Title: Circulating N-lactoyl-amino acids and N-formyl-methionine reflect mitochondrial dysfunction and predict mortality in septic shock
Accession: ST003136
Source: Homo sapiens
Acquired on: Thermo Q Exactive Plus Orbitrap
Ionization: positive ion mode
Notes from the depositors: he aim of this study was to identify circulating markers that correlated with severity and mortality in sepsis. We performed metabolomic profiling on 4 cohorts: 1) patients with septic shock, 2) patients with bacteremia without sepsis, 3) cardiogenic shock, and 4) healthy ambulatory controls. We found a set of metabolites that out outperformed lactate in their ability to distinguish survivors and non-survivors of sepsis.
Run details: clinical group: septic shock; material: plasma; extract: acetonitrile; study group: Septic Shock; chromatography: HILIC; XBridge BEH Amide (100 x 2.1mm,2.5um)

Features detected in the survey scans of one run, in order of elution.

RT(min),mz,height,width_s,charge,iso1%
4.84,641.317,1.4e5,12,-,-
4.86,148.097,1.3e6,8,1,8
4.86,479.166,9.1e5,5,1,28
4.86,153.068,6.6e5,7,-,-
4.86,72.798,6.3e5,6,-,-
4.86,180.088,5.6e5,6,-,-
4.86,172.097,5.2e5,8,-,-
4.86,388.135,5.0e5,8,-,-
4.86,134.060,4.5e5,7,-,-
4.86,86.281,4.2e5,7,-,-
4.86,136.043,3.9e5,6,-,-
4.86,369.129,2.8e5,3,-,-
4.86,191.103,2.6e5,6,-,-
4.86,111.293,2.6e5,5,-,-
4.86,71.013,2.1e5,5,-,-
4.86,326.079,1.9e5,6,-,-
4.86,82.024,1.9e5,6,-,-
4.86,151.062,1.7e5,8,-,-
4.86,71.012,1.6e5,6,-,-
4.86,289.139,1.4e5,5,-,-
4.88,222.079,2.0e6,5,1,12
4.88,217.118,1.7e6,6,1,11
4.88,260.059,8.8e5,6,-,-
4.88,190.107,8.6e5,7,-,-
4.88,157.061,2.3e5,14,-,-
4.88,199.108,1.7e5,10,-,-
4.88,441.162,1.5e5,6,-,-
4.88,188.103,1.4e5,8,-,-
4.88,259.111,1.2e5,9,-,-
4.90,170.081,1.9e6,6,-,-
4.90,140.071,1.1e6,6,-,-
4.90,372.140,9.6e5,7,-,-
4.90,198.087,9.4e5,6,-,-
4.90,485.163,8.2e5,10,1,22
4.90,228.098,7.6e5,5,-,-
4.90,310.084,5.2e5,5,-,-
4.90,208.064,5.1e5,6,-,-
4.90,176.092,4.9e5,6,-,-
4.90,243.101,3.7e5,5,-,-
4.90,159.113,3.4e5,13,-,-
4.90,335.110,3.3e5,5,-,-
4.90,137.027,2.2e5,5,-,-
4.90,483.128,2.0e5,6,-,-
4.90,508.138,1.8e5,9,-,-
4.90,147.076,1.8e5,10,-,-
4.90,193.097,1.7e5,5,-,-
4.90,107.049,1.6e5,9,-,-
4.92,130.050,1.4e6,6,-,-
4.92,420.096,1.0e6,6,1,17
4.92,102.091,8.8e5,7,-,-
4.92,523.167,8.2e5,5,1,18
4.92,262.165,7.3e5,6,-,-
4.92,167.049,5.6e5,7,-,-
4.92,196.072,5.4e5,5,-,-
4.92,108.011,4.7e5,6,-,-
4.92,158.067,4.6e5,12,-,-
4.92,188.128,4.3e5,7,-,-
4.92,773.077,3.9e5,5,-,-
4.92,143.049,3.8e5,6,-,-
4.92,127.021,3.5e5,5,-,-
4.92,104.082,3.2e5,5,-,-
4.92,124.087,3.0e5,9,-,-
4.92,254.161,2.7e5,15,-,-
4.92,125.023,2.6e5,5,-,-
4.92,330.082,2.3e5,12,-,-
4.92,300.175,2.3e5,6,-,-
4.92,291.071,2.0e5,5,-,-
4.92,578.132,1.8e5,5,-,-
4.92,115.039,1.4e5,5,-,-
4.92,127.019,1.3e5,7,-,-
4.94,125.071,1.9e6,5,-,-
4.94,372.238,1.1e6,6,1,21
4.94,96.068,5.4e5,3,-,-
4.94,294.155,5.3e5,6,-,-
4.94,142.086,5.0e5,15,-,-
4.94,314.171,4.1e5,6,-,-
4.94,298.151,3.3e5,6,-,-
4.94,292.103,2.9e5,6,-,-
4.94,523.047,2.3e5,7,-,-
4.94,475.099,2.0e5,7,-,-
4.94,927.207,1.6e5,5,-,-
4.96,431.166,1.8e6,5,-,-
4.96,174.113,1.7e6,12,-,-
4.96,186.087,1.1e6,6,-,-
4.96,172.074,1.0e6,6,-,-
4.96,303.071,8.4e5,6,-,-
4.96,128.071,8.1e5,6,-,-
4.96,346.113,6.5e5,12,1,16
4.96,459.148,5.4e5,10,-,-
4.96,124.076,4.9e5,8,-,-
4.96,617.234,3.4e5,7,-,-
4.96,181.053,3.4e5,5,-,-
4.96,802.194,3.1e5,7,-,-
4.96,403.171,2.7e5,7,-,-
4.96,314.085,2.2e5,13,-,-
4.96,143.118,2.0e5,8,-,-
4.96,218.150,1.8e5,12,-,-
4.96,452.249,1.8e5,6,-,-
4.96,76.076,1.6e5,5,-,-
4.98,226.105,1.8e6,5,-,-
